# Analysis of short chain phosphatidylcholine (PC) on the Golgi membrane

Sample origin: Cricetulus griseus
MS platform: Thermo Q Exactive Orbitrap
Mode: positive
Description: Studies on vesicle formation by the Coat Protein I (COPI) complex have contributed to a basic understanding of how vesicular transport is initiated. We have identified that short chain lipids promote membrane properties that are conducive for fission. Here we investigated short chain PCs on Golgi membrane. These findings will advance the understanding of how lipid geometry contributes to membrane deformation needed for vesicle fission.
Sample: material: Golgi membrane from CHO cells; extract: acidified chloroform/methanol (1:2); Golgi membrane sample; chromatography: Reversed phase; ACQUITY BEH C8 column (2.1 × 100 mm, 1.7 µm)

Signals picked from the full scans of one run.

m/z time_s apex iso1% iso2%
778.5781 1193 3.0e6 50 -
425.0136 1193 2.6e6 98 -
895.6709 1193 2.1e6 50 13
812.6547 1193 2.1e6 - -
813.6557 1193 1.8e6 - -
832.7133 1193 1.3e6 - -
840.7271 1193 9.1e5 35 -
782.3654 1193 7.0e5 - -
822.7177 1193 6.8e5 - -
975.6964 1193 6.3e5 - -
205.3304 1193 5.8e5 - -
692.6937 1193 4.4e5 - -
389.4138 1193 4.3e5 - -
387.1800 1193 4.0e5 - -
588.5798 1193 3.7e5 - -
637.0170 1195 4.1e6 81 -
653.6613 1195 2.7e6 - -
736.6461 1195 1.9e6 - -
340.0045 1195 1.9e6 - -
593.5867 1195 1.9e6 39 -
407.4243 1195 1.3e6 - -
635.5973 1195 1.3e6 44 -
387.3618 1195 1.2e6 22 -
698.6296 1195 8.9e5 48 -
602.6248 1195 8.6e5 - -
764.4343 1195 7.8e5 - -
551.5030 1195 6.4e5 37 -
983.8748 1195 6.2e5 - -
670.6345 1195 5.3e5 63 -
692.7280 1195 4.9e5 - -
988.7739 1195 4.8e5 60 -
678.7130 1195 3.4e5 - -
639.6066 1195 3.4e5 - -
603.6074 1196 4.5e6 - -
577.5921 1196 2.5e6 42 -
858.7301 1196 2.2e6 51 -
939.7889 1196 2.1e6 59 -
972.7697 1196 1.5e6 59 -
762.6610 1196 1.5e6 40 -
661.6131 1196 1.4e6 52 -
696.6512 1196 1.2e6 72 -
313.2734 1196 1.1e6 - -
611.5971 1196 9.2e5 - -
637.3047 1196 8.2e5 - -
308.2945 1196 8.1e5 - -
661.6482 1196 4.9e5 - -
610.6134 1196 4.4e5 - -
884.7453 1196 4.3e5 - -
602.5951 1196 3.9e5 - -
838.7480 1196 3.7e5 - -
745.7434 1196 3.6e5 - -
519.5142 1196 3.5e5 - -
646.6501 1198 4.3e6 40 -
577.5191 1198 2.8e6 42 -
664.6609 1198 2.1e6 44 -
805.4958 1198 1.9e6 - -
944.7404 1198 1.4e6 84 -
619.6024 1198 1.3e6 33 -
724.6451 1198 8.7e5 73 -
573.5973 1198 8.0e5 56 -
637.6118 1198 6.0e5 - -
395.3518 1198 5.6e5 - -
367.3205 1198 5.4e5 - -
423.3833 1198 4.5e5 - -
339.2892 1199 2.3e6 26 -
722.6667 1199 1.8e6 45 -
687.6275 1199 1.1e6 61 -
491.5187 1199 9.0e5 - -
727.6223 1199 5.3e5 - -
613.5902 1199 4.1e5 55 -
654.6398 1199 3.7e5 - -
214.0994 1199 3.4e5 - -
842.7082 1200 5.2e6 58 16
603.5349 1200 2.5e6 42 -
591.6077 1200 2.3e6 46 -
559.5814 1200 1.4e6 41 -
689.7171 1200 1.3e6 53 -
965.8071 1200 8.9e5 66 -
750.6617 1200 8.9e5 50 -
706.7438 1200 7.5e5 - -
615.6079 1200 6.6e5 47 -
696.6864 1200 5.8e5 - -
759.7581 1200 5.2e5 50 -
675.6657 1200 5.0e5 - -
555.5506 1200 4.8e5 - -
772.2387 1200 4.8e5 - -
626.6459 1200 3.9e5 - -
631.6028 1200 3.7e5 - -
409.3827 1200 3.5e5 - -
567.5503 1200 3.5e5 - -
571.5458 1200 3.4e5 - -
622.6501 1202 4.2e6 44 10
605.6236 1202 2.3e6 - -
533.5658 1202 1.1e6 42 -
656.6563 1202 8.8e5 - -
533.5300 1202 7.4e5 41 -
657.6553 1202 7.3e5 - -
590.6319 1202 6.3e5 - -
543.5502 1202 5.6e5 40 -
645.6178 1202 5.1e5 59 -
557.5656 1202 5.1e5 47 -
507.5139 1202 4.8e5 - -
585.5608 1202 3.6e5 - -
921.6852 1202 3.4e5 - -
617.6236 1203 3.4e6 46 -
282.2789 1203 1.7e6 18 -
587.6129 1203 1.2e6 41 -
701.6199 1203 9.8e5 - -
640.6609 1203 9.5e5 - -
788.6768 1203 9.3e5 66 -
666.6775 1203 8.0e5 46 -
467.4098 1203 7.9e5 - -
953.8046 1203 7.8e5 59 -
528.7511 1203 7.0e5 111 -
641.6630 1203 6.5e5 - -
439.3784 1203 4.9e5 - -
877.7280 1203 4.5e5 81 -
479.5191 1203 4.4e5 - -
685.6871 1203 4.4e5 - -
581.5655 1203 4.3e5 - -
627.6459 1203 3.8e5 - -
895.7594 1203 3.6e5 - -
607.6034 1203 3.4e5 - -
663.6633 1203 3.3e5 - -
989.8499 1205 4.5e6 70 21
547.5816 1205 1.9e6 42 -
670.6719 1205 1.0e6 68 -
908.7923 1205 8.1e5 53 -
710.7021 1205 7.4e5 56 -
552.6082 1205 7.2e5 - -
861.6753 1205 7.2e5 79 -
456.3470 1205 6.6e5 - -
864.7653 1205 6.1e5 59 -
698.7022 1205 5.9e5 - -
760.5864 1205 5.6e5 49 -
939.5540 1205 5.3e5 44 -
776.6778 1205 5.2e5 - -
521.4568 1205 5.1e5 - -
743.6170 1205 5.0e5 - -
310.3102 1205 4.9e5 - -
561.5248 1205 4.7e5 - -
677.6806 1205 4.3e5 - -
717.7115 1205 4.2e5 48 -
659.6340 1205 3.9e5 - -
866.7798 1205 3.9e5 - -
909.6857 1205 3.7e5 - -
709.5689 1205 3.5e5 - -
957.6878 1205 3.4e5 - -
284.2946 1206 2.9e6 22 -
568.5672 1206 2.5e6 55 16
853.5175 1206 2.1e6 48 -
660.6664 1206 2.0e6 31 -
814.6921 1206 1.1e6 - -
745.5565 1206 1.1e6 61 -
678.6777 1206 1.1e6 53 -
934.8076 1206 4.0e5 - -
576.6160 1206 3.7e5 - -
941.8061 1208 4.2e6 59 24
698.2552 1208 2.3e6 71 53
654.6756 1208 1.4e6 65 -
566.6238 1208 9.3e5 42 -
493.4253 1208 8.1e5 - -
769.6305 1208 5.6e5 58 -
935.7021 1208 4.8e5 70 -
626.6821 1208 4.2e5 - -
890.7811 1208 3.4e5 59 -
657.6187 1208 3.3e5 - -
726.6605 1209 2.3e6 57 -
923.7018 1209 6.9e5 58 -
689.5835 1209 6.6e5 - -
697.6889 1209 3.9e5 - -
214.0993 1209 3.4e5 - -
837.5218 1210 4.8e6 35 11
967.8206 1210 4.7e6 65 -
605.5502 1210 1.2e6 54 -
435.4559 1210 1.1e6 - -
340.0046 1210 1.1e6 - -
202.3704 1210 1.0e6 - -
368.2338 1210 5.5e5 - -
417.4450 1210 5.5e5 - -
583.5813 1210 5.2e5 41 -
792.4628 1210 4.3e5 - -
795.6462 1210 4.2e5 - -
774.7344 1210 3.6e5 - -
202.6210 1210 3.3e5 - -
752.6762 1212 5.1e6 42 11
651.0327 1212 1.8e6 98 -
840.7067 1212 1.4e6 69 -
434.3576 1212 9.5e5 81 -
712.7164 1212 7.6e5 - -
209.1534 1212 3.8e5 - -
870.7393 1213 4.3e6 61 18
355.0695 1213 2.1e6 31 -
285.0093 1213 7.7e5 - -
680.6914 1213 5.8e5 51 -
937.7162 1215 1.3e6 59 -
299.0614 1215 1.2e6 - -
833.5257 1215 8.3e5 53 -
833.1589 1215 7.5e5 - -
833.3233 1215 7.0e5 - -
415.0362 1215 5.1e5 - -
359.0282 1215 5.1e5 - -
281.0507 1215 4.8e5 - -
773.7741 1215 3.4e5 - -
778.6923 1216 4.7e6 61 -
866.7251 1216 2.4e6 71 -
619.6390 1216 2.2e6 46 -
745.6314 1216 1.8e6 54 -
631.6388 1216 1.8e6 - -
561.5968 1216 1.5e6 41 -
606.6266 1216 1.1e6 - -
640.6966 1216 1.0e6 58 -
717.7464 1216 1.0e6 41 -
955.8191 1216 8.5e5 86 -
617.6593 1216 7.5e5 47 -
643.6393 1216 7.5e5 - -
621.6188 1216 6.9e5 52 -
703.7319 1216 6.8e5 - -
385.3460 1216 6.1e5 - -
689.6457 1216 5.6e5 - -
720.7603 1216 5.1e5 - -
647.6337 1216 4.9e5 58 -
702.7193 1216 4.7e5 - -
673.6496 1216 4.6e5 - -
734.7758 1216 4.5e5 - -
701.6812 1216 4.4e5 - -
787.7880 1216 4.2e5 - -
641.6234 1216 3.8e5 - -
724.7174 1216 3.7e5 70 -
687.6646 1216 3.5e5 - -
214.0786 1216 3.4e5 - -
816.7072 1218 5.1e6 61 -
495.4414 1218 3.9e6 - -
771.6475 1218 3.1e6 46 -
645.6542 1218 3.1e6 54 -
367.3355 1218 2.8e6 36 -
804.7075 1218 2.8e6 59 -
467.4093 1218 2.7e6 32 -
892.7391 1218 1.8e6 62 -
702.6251 1218 1.2e6 27 -
371.1273 1218 8.3e5 - -
615.6437 1218 7.6e5 - -
694.7074 1218 7.6e5 57 -
338.3414 1218 7.6e5 - -
787.6218 1218 5.9e5 74 -
571.5819 1218 4.8e5 - -
681.6526 1218 4.6e5 - -
923.7703 1218 4.0e5 - -
724.5282 1218 3.9e5 - -
728.6632 1218 3.8e5 - -
942.7534 1218 3.8e5 - -
732.5546 1218 3.6e5 - -
823.5066 1219 2.8e6 45 -
908.7484 1219 2.3e6 84 -
713.5500 1219 2.0e6 52 -
781.6129 1219 1.9e6 62 -
467.3154 1219 1.7e6 34 -
671.5036 1219 1.6e6 44 -
455.3152 1219 1.4e6 - -
645.4876 1219 1.4e6 47 -
901.6467 1219 1.2e6 81 -
441.2995 1219 1.1e6 - -
659.5039 1219 1.0e6 - -
591.4406 1219 1.0e6 34 -
739.5665 1219 8.3e5 65 -
373.2369 1219 6.7e5 - -
331.1900 1219 6.4e5 - -
327.3043 1219 6.1e5 - -
738.7327 1219 5.3e5 - -
381.3512 1219 4.0e5 - -
245.2260 1219 3.6e5 - -
967.5829 1219 3.6e5 - -
663.6890 1219 3.5e5 - -
920.8266 1219 3.4e5 - -
214.0999 1219 3.4e5 - -
493.4249 1220 2.8e6 41 -
603.4408 1220 1.8e6 45 -
535.3782 1220 1.7e6 51 -
399.2525 1220 1.3e6 - -
577.4252 1220 1.1e6 49 -
509.3626 1220 1.1e6 40 -
237.1118 1220 9.9e5 - -
727.5659 1220 9.2e5 - -
523.3782 1220 8.5e5 44 -
845.6802 1220 7.4e5 64 -
395.3669 1220 7.0e5 - -
667.6167 1220 5.5e5 - -
801.8056 1220 3.5e5 - -
575.4097 1220 3.4e5 - -
797.6627 1222 3.6e6 60 -
650.6810 1222 1.9e6 46 16
881.5484 1222 1.6e6 - -
918.7545 1222 1.4e6 54 -
731.7639 1222 1.1e6 55 -
813.6364 1222 9.7e5 - -
758.7399 1222 8.6e5 - -
776.7497 1222 7.7e5 57 -
748.7906 1222 7.4e5 - -
892.7944 1222 6.8e5 69 -
684.6297 1222 5.8e5 - -
585.5967 1222 5.2e5 - -
831.6655 1222 4.6e5 - -
668.6920 1222 4.3e5 - -
750.7342 1222 4.0e5 64 -
705.7113 1222 3.5e5 - -
633.6554 1223 2.0e6 54 -
647.6696 1223 2.0e6 53 -
830.7236 1223 1.4e6 52 -
519.4406 1223 1.4e6 28 -
995.8509 1223 1.2e6 48 -
631.6757 1223 1.2e6 54 -
784.7540 1223 9.9e5 - -
718.5752 1223 9.4e5 - -
802.7657 1223 9.2e5 - -
601.6283 1223 9.2e5 - -
629.6596 1223 8.8e5 46 -
662.6855 1223 7.7e5 - -
698.7020 1223 6.4e5 - -
699.7035 1223 5.9e5 - -
715.7326 1223 4.9e5 - -
604.6472 1223 4.6e5 - -
703.6959 1223 4.1e5 60 -
689.6808 1223 3.6e5 - -
597.5976 1223 3.6e5 - -
858.4510 1225 4.9e6 38 15
664.6963 1225 3.8e6 49 10
823.6781 1225 3.0e6 50 -
659.6698 1225 2.8e6 46 -
589.6282 1225 1.5e6 - -
693.5582 1225 1.4e6 - -
676.6980 1225 1.2e6 42 -
785.6635 1225 1.1e6 - -
575.6123 1225 1.1e6 - -
900.7765 1225 9.2e5 - -
535.4721 1225 8.6e5 - -
682.7066 1225 8.4e5 62 -
925.7882 1225 8.0e5 - -
671.5757 1225 7.5e5 - -
752.7489 1225 7.3e5 54 -
701.7168 1225 6.7e5 - -
744.5897 1225 6.0e5 - -
713.7186 1225 5.6e5 - -
840.6545 1225 5.6e5 - -
724.6813 1225 4.4e5 - -
936.8019 1225 4.0e5 - -
481.4254 1225 3.9e5 - -
741.7482 1225 3.5e5 - -
715.6967 1225 3.4e5 - -
594.6547 1225 3.4e5 - -
865.5531 1226 3.8e6 43 -
856.7387 1226 1.4e6 74 -
778.7641 1226 9.5e5 - -
209.3780 1226 7.4e5 - -
340.0044 1226 6.1e5 - -
463.4870 1226 5.5e5 - -
764.7486 1226 5.3e5 - -
977.7484 1226 4.8e5 - -
748.0688 1226 4.7e5 96 -
507.4409 1226 4.3e5 - -
646.6937 1226 3.9e5 - -
661.6850 1227 1.5e6 - -
520.5084 1227 1.4e6 - -
944.7708 1227 1.1e6 66 -
849.6954 1227 1.0e6 - -
811.6771 1227 7.2e5 - -
708.7226 1227 4.9e5 - -
755.7675 1227 3.6e5 - -
773.6630 1229 4.2e6 61 -
719.5734 1229 3.6e6 50 -
697.5921 1229 2.5e6 64 -
409.3824 1229 2.2e6 29 -
678.7127 1229 2.1e6 46 -
875.5947 1229 2.1e6 87 -
772.2754 1229 2.1e6 - -
773.2756 1229 1.7e6 70 -
789.6379 1229 1.6e6 - -
970.7849 1229 1.2e6 48 -
696.7237 1229 1.2e6 55 -
702.5426 1229 1.0e6 - -
950.8039 1229 6.2e5 - -
638.5869 1229 6.1e5 - -
674.6884 1229 5.5e5 - -
804.7815 1229 5.3e5 - -
965.7468 1229 5.3e5 - -
754.7647 1229 4.0e5 - -
608.3852 1229 3.4e5 - -
525.4781 1230 9.0e5 - -
979.7635 1230 8.3e5 - -
643.6747 1230 5.7e5 61 -
743.7631 1230 3.7e5 - -
815.6538 1232 2.9e6 - -
798.7351 1232 2.6e6 - -
882.7542 1232 1.9e6 53 -
875.7080 1232 1.5e6 54 -
836.6512 1232 1.1e6 69 -
779.7672 1232 6.0e5 - -
237.0827 1232 5.8e5 - -
682.6524 1232 5.5e5 - -
664.6026 1233 5.0e6 54 -
946.7865 1233 3.8e6 76 -
